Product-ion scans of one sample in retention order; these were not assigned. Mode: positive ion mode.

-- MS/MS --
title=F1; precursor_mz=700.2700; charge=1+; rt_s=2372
m/z;Rel. Int. [%]
157.1838;10
184.0646;100
199.1574;9
221.1861;16
265.2599;14
284.9251;10
297.1959;8
328.1223;10
366.3657;10
399.2847;16
402.4642;8
414.2448;9
451.4856;10
505.1289;10
539.4379;10
546.4615;11
555.2102;12
558.3715;9
559.4792;11
563.2917;13
580.3217;13
581.9368;11
602.5651;11
606.6055;10
619.4738;19
637.4590;14
638.4731;10
640.4543;16
641.4478;42
642.3870;11
655.4845;36
660.0201;10
664.3801;9
665.4398;13
682.4373;79
683.3260;47

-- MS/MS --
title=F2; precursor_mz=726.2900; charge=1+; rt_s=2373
m/z;Rel. Int. [%]
183.9938;100
364.3115;5
375.3392;3
439.3085;2
440.2867;3
543.3729;3
545.6735;2
585.6139;10
625.4584;2
627.4832;2
628.6218;9
645.3340;5
652.4935;4
662.4371;2
663.4425;7
666.6241;8
667.6292;9
669.4655;2
679.7166;3
681.5005;8
708.5387;10

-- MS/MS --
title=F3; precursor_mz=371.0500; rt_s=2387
m/z;Rel. Int. [%]
128.9620;13
147.0207;8
195.0396;23
203.1615;2
241.2305;11
259.1754;34
268.2366;3
269.0057;2
286.9790;2
295.0289;13
311.0535;11
313.2063;2
325.2598;3
326.2512;5
329.0152;100
330.0184;2
353.1103;25
354.2943;2
355.1524;84

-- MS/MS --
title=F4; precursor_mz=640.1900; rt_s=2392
m/z;Rel. Int. [%]
241.1826;2
280.9703;85
296.9878;100
298.2982;3
299.0845;26
300.2459;3
341.1923;3
355.0072;39
371.0660;11
372.9078;19
445.0610;3
455.3896;9
459.4727;2
499.4259;2
523.2725;2
535.2368;3
542.5193;3
559.3908;5
563.1320;3
576.4716;6
577.4503;6
580.5508;7
581.4003;3
582.4556;7
583.2327;15
584.4042;8
592.3890;2
593.8461;10
595.0373;78
595.6624;7
596.3810;2
604.4754;6
608.0558;2
621.4960;10
622.4442;19
623.5718;5

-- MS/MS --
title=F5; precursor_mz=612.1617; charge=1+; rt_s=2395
m/z;Rel. Int. [%]
118.8785;6
149.0451;75
150.0435;9
151.0414;14
167.0562;19
221.0845;64
222.0849;15
223.0813;27
239.0952;28
240.0943;10
241.0893;13
266.9989;21
267.9980;8
268.9940;11
281.0513;26
282.0516;14
283.0496;23
285.0100;100
286.0101;34
287.0073;78
299.0622;43
300.0619;20
301.0597;40
334.2857;6
341.0359;7
344.9745;15
345.9792;9
346.9749;20
355.0700;48
356.0705;30
357.0677;69
400.9864;9
401.9852;8
402.9832;43
419.9988;9
420.9929;23

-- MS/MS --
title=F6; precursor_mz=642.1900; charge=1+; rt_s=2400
m/z;Rel. Int. [%]
207.0276;3
223.0441;13
281.0434;12
282.0603;5
283.1864;10
297.1675;15
298.0921;6
299.0974;12
301.1032;3
355.0977;46
356.2682;3
357.0611;4
371.1101;56
371.9309;3
373.2120;2
375.1818;2
429.1575;2
445.1146;22
577.0978;4
579.4728;3
593.1028;100
596.5312;10
597.1632;22
607.2147;15
624.4944;5

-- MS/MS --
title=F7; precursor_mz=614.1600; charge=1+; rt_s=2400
m/z;Rel. Int. [%]
281.0580;10
282.0561;4
283.1092;13
296.9844;17
298.0709;9
299.0259;22
300.1505;2
301.1686;5
355.0998;3
356.0087;6
357.1136;15
358.1321;6
359.1457;11
372.1142;2
373.1010;6
375.1005;3
491.3521;2
533.2567;3
551.5336;4
569.0337;2
578.5273;2
595.5115;5
596.9969;100
597.9147;4

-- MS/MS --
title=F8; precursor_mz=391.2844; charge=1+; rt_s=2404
m/z;Rel. Int. [%]
113.0833;37
148.9568;99
166.9945;20
261.1837;19
279.1330;100
373.3307;7

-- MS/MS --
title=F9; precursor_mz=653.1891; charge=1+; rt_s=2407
m/z;Rel. Int. [%]
171.0048;9
195.0603;10
267.2604;10
283.2187;9
297.1896;11
325.2537;11
341.3076;15
342.3477;11
369.4039;9
391.0384;20
415.0973;7
447.1188;100
467.4296;8
468.3968;12
518.8870;9
544.6249;7
559.5167;12
562.6224;12
571.6909;14
572.5783;9
589.5781;18
590.5148;24
592.7549;9
593.4767;9
595.5153;18
597.2349;43
607.6066;16
608.5836;27
616.5605;7
617.5406;13
623.2820;11
634.7781;16
635.4924;55
636.4868;24
637.1940;12
644.5485;8

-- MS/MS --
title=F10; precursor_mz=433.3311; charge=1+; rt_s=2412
m/z;Rel. Int. [%]
85.1065;23
99.0657;11
127.0516;44
141.0620;53
148.9505;16
275.0649;98
289.0773;100
293.1197;12
307.1873;15
321.0103;5
322.9209;3

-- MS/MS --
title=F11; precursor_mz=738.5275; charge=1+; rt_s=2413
m/z;Rel. Int. [%]
198.9896;41
222.2828;8
265.2441;18
319.3433;11
364.4457;8
375.2833;35
417.2602;8
424.3255;7
435.4375;7
455.3822;14
468.3709;11
496.2817;11
527.4142;13
552.3131;25
553.5269;11
584.9243;10
585.5590;15
597.6760;100
598.6086;9
602.6478;25
603.5731;12
608.5385;8
615.7026;8
619.4041;11
633.6613;14
639.4899;9
650.6743;11
657.5692;31
675.6649;33
678.6243;9
680.0321;22
681.1555;14
693.4711;68
702.5643;11
720.5769;60
721.5929;29

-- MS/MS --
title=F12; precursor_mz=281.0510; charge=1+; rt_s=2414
m/z;Rel. Int. [%]
97.0946;2
104.9740;4
113.1196;4
115.0873;2
123.0934;8
149.0616;4
151.1021;2
163.0369;3
169.1420;2
179.1765;5
181.7908;3
189.2203;3
195.0645;4
199.1752;4
203.1960;2
206.0954;4
207.0883;5
221.0462;9
223.0181;12
235.1216;14
237.0877;9
239.0255;6
245.1346;21
263.1761;100
264.1013;9
264.9019;2

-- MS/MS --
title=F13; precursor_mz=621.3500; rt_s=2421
m/z;Rel. Int. [%]
161.0555;4
172.9970;2
225.0589;12
229.0662;7
239.0534;13
271.2668;2
281.1669;3
285.0871;2
295.1127;2
335.1522;3
337.1827;10
351.2470;3
415.1930;72
416.1522;6
433.2524;2
509.1843;4
565.3198;24
603.5159;3
621.3583;100

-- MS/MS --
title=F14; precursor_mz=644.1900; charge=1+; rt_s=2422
m/z;Rel. Int. [%]
223.0307;12
225.1441;6
281.1299;12
282.0368;7
283.0970;26
284.0760;11
285.0572;8
298.1444;11
299.0744;35
300.1111;10
301.0246;12
355.1416;22
356.1649;14
357.0888;33
357.9707;6
371.1220;22
372.0320;25
373.1310;48
375.1126;8
445.1752;9
446.1108;8
447.1623;27
514.3527;6
569.5945;6
581.2642;19
584.4304;11
586.3763;6
594.5346;13
595.1531;100
598.1907;12
599.1703;68
607.5933;6
609.2340;26
625.5927;18
626.5552;38
627.4255;14

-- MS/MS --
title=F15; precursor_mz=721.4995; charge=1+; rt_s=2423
m/z;Rel. Int. [%]
184.0206;54
185.0798;4
234.2960;4
257.1616;4
313.2773;4
351.0905;4
377.3991;3
427.2534;6
437.3829;4
449.4248;4
529.4672;7
533.6437;8
549.5206;27
565.1964;4
575.3859;4
578.6147;23
591.5732;9
597.5096;5
617.6582;4
618.7391;5
621.5028;14
622.3683;100
623.5677;20
630.9415;4
639.1739;4
640.0161;4
658.6241;4
660.4574;4
661.7288;6
663.4883;9
676.5504;7
679.3805;5
685.8639;5
686.6879;3
703.5450;41
704.7881;6

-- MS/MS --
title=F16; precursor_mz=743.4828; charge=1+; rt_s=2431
m/z;Rel. Int. [%]
194.9171;100
195.8024;3
487.3040;3
549.4880;83
571.4730;96
589.5095;11
725.6161;3

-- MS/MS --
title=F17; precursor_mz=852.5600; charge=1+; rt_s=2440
m/z;Rel. Int. [%]
385.2053;22
386.2476;15
489.3931;10
509.3268;10
523.3580;15
524.3004;23
539.2569;11
547.5920;8
549.5011;9
578.6617;11
579.6021;8
653.7846;15
665.5459;10
666.7654;8
667.5679;100
680.5458;10
681.4039;8
698.5010;18
703.5387;11
711.6599;10
736.1719;8
762.0266;16
763.0776;8
765.6089;71
766.5409;11
767.6244;51
771.6357;13
776.6969;10
789.7542;21
792.4111;36
793.8824;26
794.6433;30
807.1876;13
807.9198;14
816.7688;12
834.6608;83

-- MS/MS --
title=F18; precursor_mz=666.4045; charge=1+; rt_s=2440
m/z;Rel. Int. [%]
184.0743;4
215.1433;3
223.0520;5
271.2054;7
279.1143;11
311.2956;2
335.1770;10
433.1535;10
453.1234;12
509.1850;42
565.2492;9
621.3102;100

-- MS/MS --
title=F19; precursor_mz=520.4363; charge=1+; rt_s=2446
m/z;Rel. Int. [%]
113.0848;5
169.1278;10
169.9809;5
177.0259;5
211.0994;5
269.2543;5
280.2230;5
282.1945;11
283.0148;5
321.3070;6
390.2328;21
391.2760;6
406.3552;6
409.2237;5
416.2235;5
417.1046;5
419.3774;5
423.3442;7
429.1717;5
430.1642;23
431.3106;6
439.2997;13
446.3630;11
447.3232;14
457.1549;33
460.3713;15
462.5257;5
475.2622;100
478.5609;5
485.3379;9
501.4316;5
502.5107;80
503.3661;52
504.2680;28
505.1803;7
511.8107;10

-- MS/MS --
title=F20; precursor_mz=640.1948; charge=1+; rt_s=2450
m/z;Rel. Int. [%]
281.0038;92
283.0218;4
297.1420;100
298.9139;36
311.1861;3
355.1238;39
371.1297;18
373.0377;18
382.1087;3
439.4129;2
451.4136;3
452.6533;2
455.4333;9
477.3780;2
508.3256;2
519.4698;5
551.5101;2
559.8242;3
565.3646;3
576.6484;2
577.5594;9
581.6000;2
582.6837;6
583.3765;4
584.4320;2
594.0759;16
595.2073;93
622.4393;14
623.4739;5

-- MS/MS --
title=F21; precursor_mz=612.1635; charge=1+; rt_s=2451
m/z;Rel. Int. [%]
91.9765;5
97.0827;4
112.1166;4
149.0448;7
172.8496;4
221.0853;8
223.0636;54
225.0423;16
274.1404;5
281.0513;69
285.0107;11
287.0054;7
297.0808;9
299.0617;86
314.7763;4
348.3467;4
355.0700;100
356.0701;7
357.0683;25
402.9873;5
561.1724;4
575.7521;5

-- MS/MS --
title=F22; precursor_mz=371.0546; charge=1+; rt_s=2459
m/z;Rel. Int. [%]
128.9565;8
147.0103;7
194.9874;25
203.2119;3
237.1535;3
241.1764;8
259.1460;30
269.1036;4
294.9813;13
310.9843;8
313.0558;2
325.2072;4
326.2074;3
328.9911;100
353.0083;23
355.0737;38

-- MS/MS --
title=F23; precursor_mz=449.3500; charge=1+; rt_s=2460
m/z;Rel. Int. [%]
83.0978;5
86.1181;13
87.0618;3
99.1210;19
100.1379;12
141.0806;91
142.0778;68
143.0473;18
149.1043;7
150.0244;2
150.9812;4
155.0654;6
167.0163;4
167.9769;7
251.1827;3
285.1416;3
289.1231;27
290.1946;64
291.1123;65
307.2230;24
308.1943;81
309.1885;100
313.2695;52
319.2308;2
373.4284;2
386.3134;6
389.2758;3
391.3173;5
393.0993;15
403.2768;2
404.3073;8
405.3086;4
414.4374;3
431.2551;35
432.4099;12
433.1667;8

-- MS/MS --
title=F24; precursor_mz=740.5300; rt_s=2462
m/z;Rel. Int. [%]
183.9998;7
189.2048;5
254.0090;4
282.2937;4
300.3550;6
417.1310;5
439.9015;6
467.3089;6
480.1155;7
485.2648;5
522.2452;5
523.4272;100
566.4219;5
568.4773;5
599.5469;50
625.7177;5
637.0378;5
641.4583;16
643.6704;4
648.7789;5
649.5723;7
659.8289;7
661.3545;4
666.4359;4
677.5834;24
680.4696;12
681.4972;81
682.5453;8
694.4303;5
695.5500;42
696.4164;5
697.4952;16
704.7213;7
705.6609;9
722.6058;56
723.4817;19

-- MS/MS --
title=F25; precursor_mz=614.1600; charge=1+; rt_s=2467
m/z;Rel. Int. [%]
100.1123;6
125.9210;5
127.9517;5
173.9738;5
223.0639;53
224.0649;13
225.0580;31
227.0383;11
281.0512;47
282.0494;18
283.0487;41
285.0091;13
286.0077;5
287.0074;9
299.0614;61
300.0620;29
301.0588;54
355.0697;48
356.0709;41
357.0678;100
504.7670;5
607.4687;6

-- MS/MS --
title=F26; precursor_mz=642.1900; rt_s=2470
m/z;Rel. Int. [%]
195.0374;35
195.9444;6
207.0699;4
223.0335;12
255.2407;5
281.1055;17
283.0326;13
297.0670;9
298.1707;6
299.0787;18
355.1104;26
356.1941;5
357.1046;10
363.2100;4
371.1571;42
373.1329;10
375.1829;4
445.1479;14
456.1434;7
457.4390;4
505.2393;8
519.3272;6
533.4452;5
543.5474;5
561.3158;15
563.8518;4
568.5387;7
576.3465;7
577.2356;7
579.4570;8
584.3804;5
593.1788;100
597.1638;34
607.3419;16
624.1659;23
625.4478;11

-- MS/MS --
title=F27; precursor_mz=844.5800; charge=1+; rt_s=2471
m/z;Rel. Int. [%]
184.0443;10
339.2069;16
363.2537;20
486.2627;5
516.3356;5
549.5676;6
551.3389;6
561.3976;3
589.5454;3
624.5565;5
625.5995;14
626.5344;12
627.6498;21
649.5509;16
657.6718;3
659.5800;100
660.5508;4
672.5970;11
706.3707;2
732.4497;3
739.5831;4
746.7239;2
757.5787;6
763.6974;4
781.4906;10
784.4857;4
785.4857;5
788.4985;6
789.3278;2
798.8849;2
799.5690;5
808.6859;3
809.4088;3
816.2888;3
826.7626;15
827.7267;3

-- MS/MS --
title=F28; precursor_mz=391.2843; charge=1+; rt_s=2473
m/z;Rel. Int. [%]
113.0788;31
148.9716;92
166.9773;20
261.1281;22
279.1190;100
346.2350;2
373.4020;6

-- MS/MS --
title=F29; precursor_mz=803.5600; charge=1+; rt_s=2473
m/z;Rel. Int. [%]
152.1964;3
184.0732;100
185.0764;6
219.1743;44
220.1777;31
221.1808;6
286.8062;3
310.0430;3
319.7504;3
344.0949;3
495.0376;3
519.3142;3
535.6589;3
628.3033;3
738.3981;3

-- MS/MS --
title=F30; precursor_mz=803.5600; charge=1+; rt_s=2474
m/z;Rel. Int. [%]
184.0874;3
203.0840;7
204.0852;4
219.1066;100
220.1119;87
221.1101;18
505.0969;2
561.3643;5
562.3493;3
617.6525;2
618.5525;6
674.3660;3
728.5154;2
729.6698;6
730.5155;14
784.9099;5
785.8018;23
786.5448;66

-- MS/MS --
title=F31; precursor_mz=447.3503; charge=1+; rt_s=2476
m/z;Rel. Int. [%]
83.1070;5
85.1076;29
99.0999;21
141.0703;100
148.9309;6
166.9848;6
289.0370;89
307.1444;95
307.7449;4

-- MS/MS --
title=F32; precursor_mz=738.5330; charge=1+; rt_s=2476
m/z;Rel. Int. [%]
154.8617;12
227.1701;17
264.2640;13
309.2878;18
337.3951;16
364.3109;14
375.3505;43
392.4483;14
420.2996;14
455.3105;14
456.3688;14
463.4586;22
476.5290;13
501.5624;21
543.2788;15
553.5234;35
565.5936;17
566.6013;100
579.6796;13
597.6617;22
602.4639;72
610.9474;20
615.5553;16
633.4686;13
641.7084;14
646.6815;14
657.6195;64
675.6309;71
677.6379;20
678.6917;13
680.4171;33
693.5197;53
703.5134;16
712.0708;21
720.6373;95
721.7241;29

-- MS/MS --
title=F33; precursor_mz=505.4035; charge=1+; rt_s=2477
m/z;Rel. Int. [%]
181.1758;4
194.9468;5
221.1015;6
272.2454;8
281.0801;20
282.2908;15
282.9924;32
291.1572;6
293.2859;4
300.9236;7
321.3575;6
342.9719;4
357.4424;5
377.4598;4
395.6548;5
401.2548;7
402.2977;5
417.1315;24
423.3347;8
441.3788;6
442.3618;21
445.3530;16
447.1412;11
448.3943;4
449.4528;5
459.6503;31
460.4005;72
461.5398;6
463.5452;8
469.3528;11
476.4523;12
486.3732;9
487.4681;100
488.4075;24
489.1651;26
496.8376;6

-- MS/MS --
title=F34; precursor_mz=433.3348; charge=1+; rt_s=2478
m/z;Rel. Int. [%]
99.0963;10
127.0845;34
141.0848;50
148.9651;46
275.1002;100
289.0691;98
293.1398;15
307.1702;15
320.9113;13
322.8830;11
415.3401;4

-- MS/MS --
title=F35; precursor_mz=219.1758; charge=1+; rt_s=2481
m/z;Rel. Int. [%]
85.1098;7
107.1369;8
119.0894;3
121.1474;11
125.1028;5
145.0805;34
149.1789;15
158.9990;14
161.0736;5
163.0965;38
172.8976;12
177.1330;18
177.9120;20
191.2416;17
201.1173;66
202.1217;13
203.1200;100

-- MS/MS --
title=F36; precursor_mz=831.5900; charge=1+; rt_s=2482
m/z;Rel. Int. [%]
203.0811;10
204.2048;6
219.1371;100
220.1082;78
221.1506;16
646.5974;10
713.5366;3
730.4719;3
733.6273;2
770.5587;2
785.5201;2
786.5557;5
812.7437;3
813.6572;4

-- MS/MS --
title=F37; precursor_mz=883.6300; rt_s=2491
m/z;Rel. Int. [%]
282.9423;24
283.9837;7
311.2486;4
313.2354;2
446.1060;4
447.2505;3
576.9093;4
577.6450;4
578.6025;2
600.7284;2
601.6180;10
621.5868;17
622.5525;18
623.5262;100
624.5355;6
641.6013;4
664.4272;3
665.4932;9
698.5967;6
765.5142;4
796.5800;7
797.4496;2
823.5912;6
842.5497;8
865.5728;8

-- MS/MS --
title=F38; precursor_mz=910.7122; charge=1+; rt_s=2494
m/z;Rel. Int. [%]
281.8507;7
283.0663;27
286.1844;7
430.2882;14
431.1371;17
445.2657;6
465.2532;8
595.7045;7
599.2665;6
623.6749;7
627.5553;10
647.5682;9
648.5964;40
649.5409;35
650.5632;100
651.6080;26
654.6542;19
713.4409;13
725.8008;13
765.6416;49
791.5657;23
822.7461;8
823.7102;14
825.4354;15
834.5481;6
850.6902;7
851.6497;10
852.6738;8
864.8098;8
865.8823;15
866.7393;8
874.5879;21
875.5959;19
884.6545;10
892.7125;31
893.8320;21

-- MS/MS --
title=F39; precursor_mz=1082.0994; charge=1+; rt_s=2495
m/z;Rel. Int. [%]
573.0918;18
601.0649;59
619.1353;3
816.5656;3
997.5204;4
1063.6056;5
1064.2776;5
1065.0695;100
1073.0209;3

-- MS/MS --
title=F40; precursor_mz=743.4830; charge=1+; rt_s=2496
m/z;Rel. Int. [%]
194.8906;89
549.4767;73
550.1069;3
571.4586;100
572.0952;2
589.5559;9
645.6441;3
725.5793;5

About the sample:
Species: Mus musculus
MS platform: LTQ Orbitrap Velos
Material: lung
Time: 4 days
Method: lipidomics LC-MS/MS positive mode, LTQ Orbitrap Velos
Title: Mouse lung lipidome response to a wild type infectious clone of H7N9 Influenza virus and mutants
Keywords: omics, lipidomics, H7N9
Accession: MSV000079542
